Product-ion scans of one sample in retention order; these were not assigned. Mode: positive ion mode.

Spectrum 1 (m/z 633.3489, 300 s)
MZ: 144.114, 175.107, 189.108, 199.114, 227.129, 398.225, 415.233, 416.170, 427.245, 445.249, 475.291, 595.357, 599.328, 631.341
intensity: 35, 36, 35, 35, 100, 45, 37, 40, 42, 77, 39, 41, 35, 74

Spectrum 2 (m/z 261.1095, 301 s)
MZ: 127.111, 129.095, 145.086, 175.033, 185.137, 192.144, 197.114, 210.145, 225.132, 230.107, 235.091, 244.108, 251.130, 261.112
intensity: 19, 19, 18, 21, 19, 14, 21, 18, 17, 27, 24, 25, 18, 100

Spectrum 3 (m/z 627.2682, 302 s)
MZ: 191.141, 227.056, 227.128, 228.131, 387.205, 427.213, 439.161, 457.164, 581.351, 598.271, 624.313, 625.294, 625.357, 627.265
intensity: 16, 25, 37, 21, 20, 16, 25, 19, 17, 18, 21, 17, 45, 100

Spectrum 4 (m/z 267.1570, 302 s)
MZ: 97.103, 109.028, 111.982, 114.093, 123.043, 157.096, 182.120, 207.096, 223.135, 225.150, 249.151, 251.202, 252.138, 267.154
intensity: 34, 30, 20, 20, 17, 17, 19, 21, 18, 20, 29, 22, 18, 100

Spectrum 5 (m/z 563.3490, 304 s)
MZ: 107.084, 110.110, 126.097, 135.115, 175.120, 289.107, 314.156, 387.210, 403.204, 460.179, 463.272, 525.367, 561.336, 563.352
intensity: 24, 26, 26, 39, 25, 26, 24, 25, 37, 29, 37, 28, 59, 100

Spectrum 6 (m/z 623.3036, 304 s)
MZ: 171.102, 209.085, 211.094, 217.163, 227.123, 249.095, 435.200, 436.199, 437.212, 589.325, 620.330, 621.364, 621.412, 623.303
intensity: 5, 5, 4, 4, 7, 4, 19, 5, 11, 4, 4, 9, 9, 100

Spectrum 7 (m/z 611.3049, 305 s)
MZ: 241.034, 249.155, 258.150, 263.081, 266.910, 301.186, 340.139, 349.250, 372.186, 422.099, 580.292, 595.340, 609.330, 609.373
intensity: 75, 63, 73, 67, 67, 65, 67, 79, 65, 67, 69, 79, 83, 100

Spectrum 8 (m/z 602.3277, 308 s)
MZ: 125.097, 151.077, 226.054, 227.129, 243.120, 250.071, 373.182, 399.238, 427.238, 573.835, 582.359, 583.366, 599.337, 600.363
intensity: 33, 32, 35, 84, 35, 45, 39, 35, 49, 33, 39, 39, 100, 41

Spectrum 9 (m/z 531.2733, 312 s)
MZ: 119.090, 121.109, 166.130, 169.054, 171.108, 189.099, 227.127, 245.135, 297.208, 347.186, 415.226, 417.211, 511.266, 515.317
intensity: 90, 90, 92, 80, 78, 83, 100, 83, 75, 78, 80, 83, 85, 85

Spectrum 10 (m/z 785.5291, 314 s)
MZ: 177.097, 259.149, 268.262, 269.268, 270.272, 371.327, 372.330, 373.185, 377.271, 541.292, 653.382, 693.277, 743.410, 783.425
intensity: 13, 12, 100, 33, 13, 52, 29, 14, 12, 12, 14, 14, 13, 27

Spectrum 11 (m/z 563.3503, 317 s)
MZ: 151.099, 186.073, 189.163, 261.112, 277.114, 315.195, 337.215, 447.273, 455.083, 527.336, 527.384, 543.335, 561.340, 563.355
intensity: 35, 40, 30, 29, 36, 29, 41, 40, 32, 31, 34, 48, 60, 100

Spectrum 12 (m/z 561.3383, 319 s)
MZ: 187.106, 197.123, 207.123, 227.129, 249.143, 319.192, 320.189, 401.222, 435.244, 523.332, 543.328, 551.276, 559.308, 561.336
intensity: 35, 35, 34, 31, 64, 29, 36, 46, 34, 31, 35, 34, 77, 100

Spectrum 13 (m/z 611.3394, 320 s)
MZ: 99.047, 141.094, 171.116, 235.137, 247.160, 253.144, 286.044, 299.199, 316.242, 355.226, 441.184, 451.209, 609.325, 611.346
intensity: 30, 27, 26, 23, 24, 24, 27, 22, 23, 35, 25, 28, 40, 100

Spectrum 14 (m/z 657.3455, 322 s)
MZ: 206.124, 227.127, 275.157, 326.306, 337.107, 338.108, 339.112, 340.070, 340.117, 344.317, 345.203, 345.322, 371.183, 603.377
intensity: 26, 59, 41, 33, 80, 77, 80, 30, 29, 100, 34, 26, 26, 28

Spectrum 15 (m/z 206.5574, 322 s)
MZ: 105.036, 106.037, 117.002, 149.096, 151.972, 176.962, 178.998, 180.003, 187.063, 193.023, 195.048, 196.983, 197.015, 204.052
intensity: 100, 17, 17, 10, 10, 20, 17, 15, 11, 14, 18, 12, 32, 14

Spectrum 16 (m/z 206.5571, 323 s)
MZ: 105.034, 106.061, 115.992, 133.104, 160.986, 179.001, 180.000, 182.978, 195.048, 196.947, 197.012, 200.983
intensity: 100, 15, 16, 10, 25, 16, 15, 15, 19, 17, 60, 22

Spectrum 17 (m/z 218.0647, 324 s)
MZ: 105.032, 160.989, 177.088, 179.002, 180.003, 181.086, 183.137, 195.049, 196.991, 197.014, 204.046, 210.972, 215.020, 216.023
intensity: 100, 22, 26, 20, 19, 20, 17, 20, 25, 41, 17, 24, 89, 34

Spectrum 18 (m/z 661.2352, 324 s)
MZ: 125.099, 149.062, 171.100, 257.141, 262.123, 275.155, 298.180, 308.284, 327.309, 334.090, 344.320, 365.136, 623.416, 661.231
intensity: 21, 24, 29, 38, 20, 26, 23, 21, 20, 20, 55, 28, 25, 100

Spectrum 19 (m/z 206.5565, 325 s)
MZ: 105.034, 105.056, 107.041, 160.986, 179.003, 183.976, 184.003, 195.031, 195.053, 197.012, 202.015
intensity: 100, 24, 26, 22, 27, 12, 29, 41, 34, 50, 29

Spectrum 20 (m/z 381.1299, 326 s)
MZ: 149.135, 165.131, 183.099, 184.076, 267.220, 280.247, 291.203, 297.171, 342.185, 372.148, 375.120, 379.207, 379.244, 381.131
intensity: 8, 8, 8, 9, 8, 7, 8, 9, 8, 8, 8, 11, 13, 100

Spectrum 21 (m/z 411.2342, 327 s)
MZ: 101.053, 158.058, 179.069, 197.170, 211.081, 279.174, 281.144, 310.183, 315.198, 337.119, 365.298, 393.264, 409.255, 411.229
intensity: 24, 23, 23, 22, 20, 20, 23, 23, 23, 27, 22, 20, 28, 100

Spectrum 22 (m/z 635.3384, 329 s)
MZ: 193.094, 201.147, 249.107, 249.183, 250.108, 261.137, 267.154, 299.252, 337.100, 449.224, 476.220, 521.288, 633.350, 635.339
intensity: 15, 14, 16, 12, 14, 12, 13, 16, 18, 12, 12, 12, 23, 100

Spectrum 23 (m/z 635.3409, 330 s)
MZ: 293.213, 309.164, 310.296, 319.181, 323.180, 359.219, 365.236, 409.223, 448.238, 475.224, 478.736, 633.321, 633.365, 635.338
intensity: 17, 15, 16, 19, 17, 19, 15, 15, 14, 16, 16, 18, 27, 100

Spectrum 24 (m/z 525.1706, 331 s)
MZ: 106.051, 149.062, 177.163, 183.139, 189.125, 193.167, 225.135, 249.108, 358.706, 360.239, 360.272, 361.283, 523.322, 525.172
intensity: 15, 11, 9, 7, 9, 8, 8, 9, 8, 10, 12, 16, 14, 100

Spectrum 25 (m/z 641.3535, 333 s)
MZ: 189.112, 194.106, 227.126, 228.129, 283.161, 397.228, 415.230, 453.247, 454.247, 455.206, 563.401, 623.345, 624.342, 639.335
intensity: 48, 33, 58, 52, 56, 57, 40, 56, 46, 33, 32, 77, 48, 100

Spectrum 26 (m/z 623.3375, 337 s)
MZ: 161.097, 161.138, 175.118, 223.108, 369.223, 435.234, 437.215, 513.358, 515.314, 563.393, 589.338, 620.369, 621.387, 623.342
intensity: 19, 17, 15, 18, 20, 17, 28, 18, 17, 16, 20, 18, 37, 100

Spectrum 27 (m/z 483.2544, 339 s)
MZ: 97.091, 139.074, 175.091, 235.085, 267.115, 267.144, 287.291, 352.177, 381.215, 383.244, 449.320, 481.214, 481.276, 483.254
intensity: 28, 28, 33, 27, 28, 27, 25, 26, 26, 26, 34, 37, 100, 56

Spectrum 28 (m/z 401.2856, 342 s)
MZ: 95.084, 111.080, 137.092, 161.143, 185.080, 229.070, 243.120, 257.134, 282.269, 296.296, 353.210, 367.178, 373.736, 401.287
intensity: 30, 34, 27, 26, 33, 27, 31, 29, 35, 31, 35, 27, 32, 100

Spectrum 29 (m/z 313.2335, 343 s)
MZ: 97.032, 137.104, 139.039, 149.064, 151.077, 171.080, 179.112, 237.222, 247.088, 269.268, 283.158, 295.193, 311.188, 313.235
intensity: 20, 18, 19, 39, 18, 21, 16, 22, 19, 20, 21, 21, 20, 100

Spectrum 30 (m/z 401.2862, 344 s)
MZ: 97.103, 132.058, 175.147, 196.123, 215.128, 217.119, 220.102, 223.063, 260.119, 282.277, 283.135, 304.229, 308.275, 401.290
intensity: 16, 17, 14, 15, 15, 13, 15, 13, 13, 13, 14, 13, 14, 100

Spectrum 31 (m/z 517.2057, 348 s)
MZ: 149.060, 150.063, 193.088, 197.106, 199.098, 227.126, 251.184, 257.178, 283.174, 313.180, 336.213, 359.657, 515.265, 515.365
intensity: 100, 64, 43, 33, 31, 43, 46, 35, 30, 32, 36, 32, 40, 35

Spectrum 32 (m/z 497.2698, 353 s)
MZ: 93.070, 104.108, 184.074, 185.901, 231.079, 239.121, 270.314, 273.185, 295.158, 415.307, 416.307, 494.570, 495.304, 497.272
intensity: 15, 18, 51, 14, 14, 12, 13, 14, 16, 14, 18, 31, 13, 100

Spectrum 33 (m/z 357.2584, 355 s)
MZ: 105.034, 127.115, 157.133, 161.148, 163.044, 163.075, 241.192, 247.029, 270.216, 275.199, 292.193, 304.232, 323.189, 357.260
intensity: 27, 11, 14, 16, 11, 100, 12, 12, 13, 12, 13, 14, 14, 96

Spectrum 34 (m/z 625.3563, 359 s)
MZ: 112.081, 173.073, 177.122, 181.041, 225.134, 297.191, 446.306, 509.318, 547.382, 605.413, 606.438, 623.340, 623.423, 625.358
intensity: 22, 22, 22, 26, 22, 23, 22, 22, 38, 23, 25, 26, 25, 100

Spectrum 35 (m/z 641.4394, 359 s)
MZ: 94.079, 137.133, 167.095, 209.100, 210.151, 229.158, 238.152, 450.223, 466.759, 547.381, 623.426, 639.375, 639.427, 641.434
intensity: 39, 49, 35, 35, 34, 47, 33, 37, 39, 50, 64, 40, 45, 100

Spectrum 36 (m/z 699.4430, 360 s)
MZ: 107.082, 126.117, 141.101, 181.084, 197.125, 242.285, 283.157, 330.128, 463.280, 555.342, 667.451, 683.407, 685.431, 699.442
intensity: 12, 10, 10, 10, 10, 10, 11, 11, 10, 10, 11, 13, 13, 100

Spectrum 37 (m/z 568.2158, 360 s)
MZ: 97.099, 149.060, 193.084, 210.050, 267.164, 311.156, 341.105, 342.095, 366.140, 377.236, 475.807, 565.309, 566.301, 566.451
intensity: 27, 100, 71, 35, 27, 29, 58, 27, 35, 28, 31, 48, 50, 45

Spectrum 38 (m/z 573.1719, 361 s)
MZ: 149.067, 155.140, 195.128, 233.081, 241.117, 246.144, 279.197, 283.091, 371.199, 396.209, 412.187, 537.343, 557.360, 573.172
intensity: 4, 3, 4, 4, 3, 3, 4, 4, 3, 4, 3, 4, 6, 100

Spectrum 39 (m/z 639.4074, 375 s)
MZ: 91.054, 121.065, 133.088, 177.108, 221.139, 240.109, 247.201, 291.233, 327.199, 467.348, 576.302, 636.436, 637.344, 637.416
intensity: 65, 57, 63, 79, 81, 65, 69, 66, 57, 60, 59, 82, 76, 100

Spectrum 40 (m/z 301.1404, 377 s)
MZ: 137.136, 205.018, 233.056, 242.291, 259.079, 263.085, 265.247, 279.167, 283.188, 285.202, 285.280, 299.182, 299.241, 301.136
intensity: 18, 5, 14, 15, 19, 22, 21, 17, 17, 19, 19, 22, 16, 100

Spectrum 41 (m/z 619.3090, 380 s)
MZ: 157.083, 233.141, 265.143, 311.359, 329.177, 334.204, 423.278, 459.335, 499.356, 500.360, 501.367, 541.330, 617.363, 619.309
intensity: 3, 3, 4, 4, 3, 3, 4, 4, 8, 6, 4, 3, 6, 100

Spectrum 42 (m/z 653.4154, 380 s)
MZ: 184.073, 193.155, 221.074, 229.117, 255.135, 375.242, 431.309, 467.319, 502.268, 561.412, 621.446, 651.385, 651.429, 653.415
intensity: 100, 28, 32, 31, 31, 30, 29, 29, 31, 70, 30, 61, 33, 53

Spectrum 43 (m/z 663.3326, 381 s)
MZ: 133.092, 184.138, 231.184, 239.082, 372.174, 403.204, 437.248, 448.247, 543.388, 563.415, 583.439, 660.385, 661.384, 663.336
intensity: 5, 5, 6, 6, 6, 6, 5, 6, 12, 8, 9, 5, 11, 100

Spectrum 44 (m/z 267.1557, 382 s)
MZ: 95.051, 122.106, 123.116, 161.097, 181.091, 191.187, 199.124, 205.200, 249.152, 249.218, 265.136, 267.156
intensity: 16, 7, 11, 12, 9, 12, 12, 8, 19, 16, 14, 100

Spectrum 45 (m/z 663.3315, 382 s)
MZ: 171.142, 186.116, 217.160, 543.385, 544.387, 561.392, 566.236, 583.434, 624.973, 644.403, 647.440, 649.412, 661.380, 663.337
intensity: 4, 4, 4, 10, 8, 5, 4, 5, 4, 4, 4, 5, 6, 100

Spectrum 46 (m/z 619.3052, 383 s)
MZ: 95.088, 111.046, 133.090, 135.110, 223.143, 256.186, 431.278, 499.358, 539.373, 608.347, 617.365, 617.421, 617.434, 619.309
intensity: 16, 18, 16, 17, 17, 19, 20, 18, 17, 17, 33, 24, 23, 100

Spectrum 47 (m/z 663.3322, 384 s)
MZ: 95.085, 161.095, 218.167, 249.117, 363.251, 370.727, 399.218, 433.255, 451.292, 543.387, 583.439, 661.390, 661.444, 663.338
intensity: 10, 15, 10, 11, 15, 11, 10, 10, 19, 30, 13, 13, 10, 100

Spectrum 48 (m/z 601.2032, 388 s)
MZ: 111.080, 159.122, 165.090, 303.222, 328.224, 353.250, 381.094, 382.096, 397.276, 442.301, 476.316, 479.174, 561.262, 601.204
intensity: 6, 6, 6, 6, 6, 7, 11, 9, 7, 7, 6, 8, 6, 100

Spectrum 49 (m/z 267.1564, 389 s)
MZ: 163.113, 167.105, 195.187, 219.175, 238.087, 250.102, 267.155
intensity: 18, 20, 24, 15, 17, 13, 100

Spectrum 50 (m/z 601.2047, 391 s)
MZ: 163.109, 171.108, 183.096, 233.077, 257.187, 283.177, 350.202, 353.186, 381.096, 479.168, 564.361, 599.264, 599.356, 601.206
intensity: 9, 8, 8, 17, 9, 9, 8, 8, 21, 8, 9, 9, 8, 100

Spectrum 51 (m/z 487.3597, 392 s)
MZ: 127.074, 144.081, 175.115, 177.114, 183.218, 184.217, 195.143, 209.188, 225.126, 235.186, 265.186, 331.219, 416.277, 487.363
intensity: 11, 15, 13, 12, 12, 13, 13, 13, 12, 15, 15, 13, 12, 100

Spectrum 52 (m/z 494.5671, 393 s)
MZ: 133.083, 168.105, 221.119, 254.150, 257.182, 327.201, 379.157, 391.195, 395.744, 410.907, 472.300, 474.189, 477.182, 494.567
intensity: 8, 8, 9, 9, 8, 12, 9, 10, 12, 12, 11, 10, 9, 100

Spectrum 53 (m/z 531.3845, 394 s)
MZ: 83.049, 111.115, 128.126, 144.078, 177.107, 183.121, 212.159, 244.182, 249.149, 297.064, 341.216, 372.224, 529.377, 531.386
intensity: 7, 6, 6, 7, 6, 7, 10, 8, 7, 7, 7, 7, 12, 100

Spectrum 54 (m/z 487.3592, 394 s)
MZ: 125.108, 133.092, 139.074, 149.093, 161.102, 198.102, 203.180, 265.098, 305.219, 319.231, 412.705, 471.145, 485.342, 487.360
intensity: 10, 8, 8, 9, 9, 9, 9, 8, 9, 9, 9, 8, 15, 100

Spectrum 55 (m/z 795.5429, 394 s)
MZ: 125.001, 175.138, 236.122, 273.193, 283.141, 293.133, 436.320, 503.327, 747.390, 760.486, 792.483, 792.588, 793.464, 795.542
intensity: 11, 10, 9, 10, 15, 9, 15, 11, 10, 10, 13, 11, 19, 100

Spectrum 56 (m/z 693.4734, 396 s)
MZ: 161.143, 170.120, 177.099, 184.070, 184.138, 283.150, 376.234, 463.301, 509.309, 516.314, 529.344, 690.520, 691.402, 693.475
intensity: 6, 5, 5, 6, 5, 5, 5, 5, 5, 6, 5, 5, 11, 100

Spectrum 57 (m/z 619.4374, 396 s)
MZ: 123.076, 137.134, 158.078, 184.076, 185.055, 305.212, 327.214, 349.182, 375.211, 393.347, 408.246, 535.331, 617.385, 619.438
intensity: 3, 3, 3, 3, 3, 3, 3, 3, 3, 3, 3, 3, 4, 100

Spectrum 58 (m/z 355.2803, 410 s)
MZ: 119.889, 181.022, 193.155, 227.123, 248.138, 249.048, 263.236, 277.290, 295.161, 329.137, 331.381, 335.301, 338.349, 355.278
intensity: 11, 12, 11, 14, 11, 11, 11, 13, 17, 11, 9, 11, 13, 100

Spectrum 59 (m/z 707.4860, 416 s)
MZ: 127.112, 139.067, 141.087, 165.092, 184.074, 319.192, 331.175, 515.775, 563.421, 612.880, 697.432, 705.443, 705.452, 707.496
intensity: 23, 28, 20, 23, 23, 21, 23, 21, 21, 25, 21, 25, 23, 100

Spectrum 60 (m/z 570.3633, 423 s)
MZ: 89.058, 133.091, 178.113, 267.109, 319.184, 351.221, 377.222, 385.304, 399.191, 559.376, 559.873, 567.848, 567.887, 570.367
intensity: 19, 16, 14, 12, 11, 11, 17, 11, 10, 15, 13, 12, 15, 100

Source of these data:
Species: Homo sapiens
Mass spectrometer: maXis
Sample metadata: time: Week 9; clinical group: healthy; method: reverse phase C18, positive ESI, Maxis Impact II; material: skin swab, lower back
Study: Lululemon clothes study
